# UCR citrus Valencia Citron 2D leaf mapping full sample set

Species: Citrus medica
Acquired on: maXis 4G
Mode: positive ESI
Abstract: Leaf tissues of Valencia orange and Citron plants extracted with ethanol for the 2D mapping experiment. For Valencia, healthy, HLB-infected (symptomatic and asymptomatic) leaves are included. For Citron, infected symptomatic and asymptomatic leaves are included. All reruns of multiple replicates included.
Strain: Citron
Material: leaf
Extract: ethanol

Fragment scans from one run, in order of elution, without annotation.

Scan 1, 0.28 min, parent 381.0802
mz,intensity
117.073,2
139.009,2
145.057,2
158.993,3
161.030,3
168.025,2
174.043,3
185.010,2
191.043,2
198.040,3
203.054,3
215.043,2
231.022,2
234.993,2
247.064,3
273.097,5
283.044,2
287.070,4
289.087,3
319.993,3
365.100,3
381.080,100

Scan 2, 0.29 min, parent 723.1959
mz,intensity
145.048,4
157.979,6
158.993,4
231.017,4
237.066,4
279.038,5
281.062,6
286.141,6
300.052,5
307.013,4
354.115,8
377.194,5
381.080,100
382.087,23
382.120,6
383.076,8
433.896,5
434.058,5
526.170,5
533.665,12
632.606,4
723.196,7

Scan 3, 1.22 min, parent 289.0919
mz,intensity
85.023,80
150.957,57
167.069,74
168.924,66
192.914,86
209.946,57
215.047,66
221.962,91
222.040,97
224.065,80
225.063,69
225.980,69
243.053,69
249.057,71
264.868,80
266.036,91
266.071,60
267.084,71
269.973,57
271.079,60
278.059,100
283.909,77

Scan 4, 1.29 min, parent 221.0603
mz,intensity
120.083,2
131.976,2
144.046,2
146.051,2
147.046,2
148.031,2
155.027,2
159.078,2
159.969,4
160.085,2
175.963,2
181.013,2
185.085,14
186.091,15
187.102,2
190.059,2
196.972,2
200.045,2
209.952,2
209.990,2
217.107,2
221.060,100

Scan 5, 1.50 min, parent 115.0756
mz,intensity
97.066,37
115.076,100

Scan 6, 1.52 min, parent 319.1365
mz,intensity
81.033,5
146.038,4
147.046,4
148.831,3
162.091,3
203.013,6
261.131,13
266.025,3
289.913,2
300.095,5
300.998,3
312.870,4
319.138,100

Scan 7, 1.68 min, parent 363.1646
mz,intensity
125.065,3
156.995,4
177.052,4
196.996,2
243.908,3
255.098,4
257.929,4
271.033,3
295.078,3
297.995,4
305.162,11
340.914,2
343.947,5
345.943,2
348.113,4
363.164,100

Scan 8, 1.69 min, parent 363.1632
mz,intensity
119.049,10
133.057,11
154.081,9
188.990,7
234.997,8
236.893,12
247.179,7
258.884,7
273.026,8
276.934,8
287.895,9
290.944,7
302.032,12
305.155,10
336.235,10
348.817,9
353.075,12
363.165,100

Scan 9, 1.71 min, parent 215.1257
mz,intensity
118.949,8
131.930,5
139.962,5
142.959,8
147.043,9
160.037,5
162.994,5
163.024,5
165.998,6
169.044,8
172.024,4
174.993,6
177.058,14
181.039,8
183.044,6
184.989,4
189.085,7
192.055,7
193.987,5
197.151,5
203.037,6
215.124,100

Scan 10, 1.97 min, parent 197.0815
mz,intensity
117.936,9
137.059,98
138.061,13
147.024,7
151.073,16
173.990,4
176.008,5
179.073,100
180.076,14
197.082,53

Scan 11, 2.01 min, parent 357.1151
mz,intensity
147.045,8
174.965,4
182.054,7
207.057,7
210.052,8
228.134,6
236.003,9
256.846,8
259.038,5
263.095,5
303.864,6
313.119,8
313.144,7
326.964,11
357.114,100

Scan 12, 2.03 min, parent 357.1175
mz,intensity
108.082,6
125.065,6
143.863,6
147.042,17
227.066,9
245.063,7
255.967,5
258.972,4
272.120,6
275.005,8
276.825,7
289.020,6
289.060,6
311.901,7
313.118,6
313.207,8
331.046,6
336.070,8
337.176,5
338.408,15
350.973,9
357.118,100

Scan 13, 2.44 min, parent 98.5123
mz,intensity
87.006,6
91.686,5
98.512,100

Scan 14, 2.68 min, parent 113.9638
mz,intensity
90.948,55
113.963,100

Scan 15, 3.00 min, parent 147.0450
mz,intensity
86.020,7
91.056,13
104.046,7
113.119,4
119.051,32
147.046,100

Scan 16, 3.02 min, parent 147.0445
mz,intensity
91.054,6
115.017,8
118.935,5
119.047,26
119.134,6
120.121,5
127.087,10
142.021,6
147.045,100

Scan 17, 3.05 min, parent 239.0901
mz,intensity
105.032,13
130.008,10
140.992,12
147.038,23
147.063,15
148.045,14
170.986,10
173.050,12
176.955,10
176.970,9
177.054,31
192.998,9
201.004,15
205.004,10
208.027,10
211.099,15
215.914,11
219.019,8
220.936,12
229.016,8
235.053,11
239.090,100

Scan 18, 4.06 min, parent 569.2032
mz,intensity
147.048,5
168.975,5
193.102,6
240.899,5
258.051,6
304.045,6
311.178,7
320.126,6
333.100,6
403.870,5
408.170,5
418.202,6
424.187,5
469.003,6
479.866,6
491.137,5
509.175,12
512.161,8
514.837,8
524.680,5
527.984,6
569.205,100

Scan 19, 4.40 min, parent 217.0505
mz,intensity
117.996,5
118.040,4
131.002,7
144.003,6
147.039,4
153.954,4
158.093,4
159.004,6
160.053,4
174.039,5
175.976,4
176.982,6
183.066,5
185.944,4
185.996,4
191.028,4
191.959,6
197.027,5
202.028,35
207.069,4
213.001,4
217.052,100

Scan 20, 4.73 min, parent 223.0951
mz,intensity
141.006,9
163.075,5
177.057,10
186.076,13
198.080,8
198.985,9
209.015,10
209.952,17
218.024,15
223.096,100

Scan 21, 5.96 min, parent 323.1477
mz,intensity
225.983,9
279.070,9
314.973,9
321.224,10
323.150,100

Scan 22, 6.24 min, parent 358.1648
mz,intensity
99.044,2
121.017,2
149.014,2
159.006,3
177.008,2
184.121,2
225.121,2
228.052,2
230.054,2
277.138,9
297.053,2
311.068,3
317.182,3
318.186,2
335.192,3
335.261,3
337.102,2
346.040,2
349.164,2
349.209,2
353.282,2
358.165,100

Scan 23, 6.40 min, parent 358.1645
mz,intensity
109.097,5
119.086,3
133.062,2
147.016,2
153.992,2
158.935,2
159.000,3
161.008,3
168.132,2
196.123,3
204.025,2
219.052,5
228.063,3
237.062,7
276.133,3
277.136,5
305.065,2
311.069,5
343.042,4
347.394,3
350.673,2
358.165,100

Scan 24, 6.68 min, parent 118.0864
mz,intensity
98.973,12
118.087,100

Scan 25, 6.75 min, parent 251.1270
mz,intensity
123.008,7
144.993,9
149.938,6
151.981,7
165.054,10
193.020,11
200.949,6
204.885,8
205.947,10
211.016,9
228.811,13
230.093,9
230.125,6
232.179,4
246.034,6
247.048,11
251.128,100

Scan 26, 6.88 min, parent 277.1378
mz,intensity
81.068,4
109.103,4
124.011,6
132.967,4
147.117,3
156.042,11
158.071,7
159.003,5
173.131,2
173.984,4
177.010,3
191.030,5
203.024,4
227.020,3
232.877,4
236.944,3
248.787,3
248.996,3
254.855,4
271.999,2
275.280,3
277.140,100

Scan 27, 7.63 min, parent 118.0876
mz,intensity
96.518,12
115.796,5
118.086,100

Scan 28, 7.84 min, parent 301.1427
mz,intensity
183.019,5
203.138,10
238.869,6
244.030,6
260.923,6
268.991,8
273.854,5
294.974,7
299.108,5
299.352,6
301.143,100

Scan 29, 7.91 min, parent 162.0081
mz,intensity
84.950,8
84.983,8
102.964,7
111.026,6
117.050,8
119.972,6
122.043,10
125.991,6
132.968,7
136.040,10
139.059,9
140.036,6
143.997,100
146.963,10
148.951,6
148.981,7
151.988,6
152.029,7
153.008,9
153.978,10
158.990,6
162.010,90

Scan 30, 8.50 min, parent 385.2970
mz,intensity
155.056,4
177.015,3
215.994,3
332.053,4
343.904,5
349.919,4
353.904,4
383.173,4
385.292,100

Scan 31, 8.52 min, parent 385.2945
mz,intensity
189.167,6
257.901,6
276.136,8
284.982,5
324.864,9
385.294,100

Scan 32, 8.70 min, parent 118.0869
mz,intensity
94.943,9
96.995,15
118.087,100

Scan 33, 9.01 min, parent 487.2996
mz,intensity
165.070,20
178.023,14
234.055,18
263.048,27
319.104,53
320.118,17
320.951,21
338.107,15
373.158,15
375.171,100
376.147,27
376.175,65
377.176,31
381.056,18
431.232,59
432.236,66
435.874,27
443.979,18
446.266,15
448.225,19
454.007,23
456.201,20

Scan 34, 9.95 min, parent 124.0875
mz,intensity
123.070,6
123.964,10
124.040,15
124.088,100

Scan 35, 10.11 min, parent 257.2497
mz,intensity
85.099,14
117.097,19
190.996,12
214.832,5
215.899,7
216.969,11
257.250,100

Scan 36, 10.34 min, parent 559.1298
mz,intensity
225.066,2
225.925,1
226.067,1
229.059,1
299.062,1
301.057,1
321.090,1
372.097,2
374.085,2
395.885,1
429.807,1
430.730,2
461.151,1
495.845,1
508.325,2
522.727,1
529.766,1
544.421,1
549.487,1
553.971,1
555.019,2
559.132,100

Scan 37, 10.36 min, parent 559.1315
mz,intensity
186.048,1
225.066,2
226.046,1
227.050,2
289.171,2
306.088,1
331.214,1
338.253,2
341.913,2
343.144,2
355.058,2
371.092,2
372.072,2
373.102,4
383.366,2
390.044,1
414.947,2
444.829,2
446.870,1
495.997,1
512.170,2
559.133,100

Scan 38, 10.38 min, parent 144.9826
mz,intensity
121.966,100
123.959,16
131.962,9

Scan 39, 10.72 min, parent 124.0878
mz,intensity
83.060,12
124.088,100

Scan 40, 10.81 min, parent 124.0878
mz,intensity
123.071,3
123.091,7
123.970,19
124.037,20
124.087,100

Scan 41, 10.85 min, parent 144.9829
mz,intensity
85.042,4
104.011,3
104.048,11
116.943,4
117.956,3
121.967,100
123.962,14
131.963,24
133.960,9
144.985,100

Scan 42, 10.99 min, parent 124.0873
mz,intensity
123.092,27
123.964,8
124.035,19
124.088,100

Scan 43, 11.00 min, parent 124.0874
mz,intensity
123.077,9
123.093,8
123.998,10
124.037,14
124.068,5
124.089,100

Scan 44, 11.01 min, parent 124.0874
mz,intensity
123.088,6
123.967,13
124.039,5
124.087,100

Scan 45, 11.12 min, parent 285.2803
mz,intensity
85.100,14
93.070,7
97.070,4
122.099,7
138.128,5
142.983,5
145.954,5
149.134,5
159.135,6
171.052,4
177.178,7
201.868,8
209.190,7
223.101,5
231.126,7
245.147,4
260.984,5
261.110,5
263.904,7
285.282,100

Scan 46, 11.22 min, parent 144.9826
mz,intensity
115.949,7
121.966,100
123.964,11
131.965,10
144.984,81

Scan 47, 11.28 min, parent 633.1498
mz,intensity
207.035,3
209.029,3
227.025,3
283.071,3
299.057,4
312.964,2
351.132,3
355.071,2
357.064,2
358.078,2
366.043,3
371.102,4
373.110,3
375.108,2
464.959,2
474.651,3
595.771,3
630.116,2
630.260,3
630.935,3
631.409,2
633.153,100

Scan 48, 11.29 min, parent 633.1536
mz,intensity
97.066,2
162.904,2
170.032,1
207.036,1
227.031,2
283.033,2
299.077,2
356.066,2
357.070,2
371.069,1
371.097,3
372.095,1
373.106,5
411.099,1
445.112,1
516.651,1
583.905,1
584.172,3
587.013,1
595.631,2
603.320,1
633.153,100

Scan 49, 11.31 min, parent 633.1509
mz,intensity
182.895,3
192.985,2
226.059,2
227.184,2
240.087,4
296.894,3
355.058,2
357.070,4
368.026,2
375.096,3
409.007,3
412.076,3
416.880,2
464.061,2
481.109,3
515.973,3
550.699,2
553.229,3
618.765,3
630.937,4
631.428,2
633.151,100

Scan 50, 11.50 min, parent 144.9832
mz,intensity
121.968,100
123.966,16
131.960,13
133.909,3
144.984,63

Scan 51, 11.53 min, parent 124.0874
mz,intensity
123.093,9
123.962,25
124.037,10
124.089,100

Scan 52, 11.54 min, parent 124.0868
mz,intensity
123.057,3
123.084,5
123.966,20
124.034,13
124.087,100

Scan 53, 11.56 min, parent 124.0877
mz,intensity
121.967,4
124.088,100

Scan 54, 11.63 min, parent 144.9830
mz,intensity
85.039,3
87.013,3
121.967,100
123.962,12
131.962,32
134.112,4
144.980,63

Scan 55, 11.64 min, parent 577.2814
mz,intensity
168.028,5
234.070,6
377.166,8
404.157,8
405.213,13
406.210,7
417.205,7
420.233,6
421.236,7
433.203,8
448.177,6
461.193,21
462.211,8
473.204,8
476.195,6
476.221,6
489.247,8
503.243,41
504.245,13
549.288,77
550.297,18
577.287,100

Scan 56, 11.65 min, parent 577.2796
mz,intensity
125.031,6
195.972,5
282.116,5
391.184,9
405.236,5
406.212,10
407.219,11
417.767,8
420.220,7
422.252,8
431.414,5
461.202,11
473.197,8
476.216,17
489.228,8
503.242,36
504.244,11
521.263,5
549.279,64
550.296,34
551.304,8
577.284,100

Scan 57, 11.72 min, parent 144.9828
mz,intensity
85.072,3
121.966,100
131.962,32
133.961,3
144.984,75

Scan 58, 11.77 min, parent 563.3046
mz,intensity
405.209,6
406.220,6
419.224,3
420.235,6
433.211,3
433.238,4
434.210,2
434.249,6
435.257,9
447.219,14
448.235,3
448.263,2
461.240,3
463.241,2
477.237,2
507.258,2
507.298,2
517.274,2
535.275,7
535.315,5
536.309,2
563.306,100

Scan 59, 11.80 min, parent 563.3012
mz,intensity
275.168,3
390.191,3
403.183,5
405.207,8
419.226,10
420.226,4
435.254,7
436.256,5
437.271,4
447.212,11
448.235,8
507.273,4
519.249,5
534.260,5
535.263,4
535.309,8
536.272,8
536.312,3
560.332,4
560.896,4
561.336,4
563.304,100

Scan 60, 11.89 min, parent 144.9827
mz,intensity
103.953,4
121.966,100
123.964,42
126.052,4
131.962,41
133.963,4
144.984,94

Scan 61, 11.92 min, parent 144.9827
mz,intensity
121.966,100
123.964,11
131.960,13
133.963,5
144.980,56

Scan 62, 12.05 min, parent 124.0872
mz,intensity
110.961,2
124.087,100

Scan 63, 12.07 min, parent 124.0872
mz,intensity
115.965,3
124.087,100
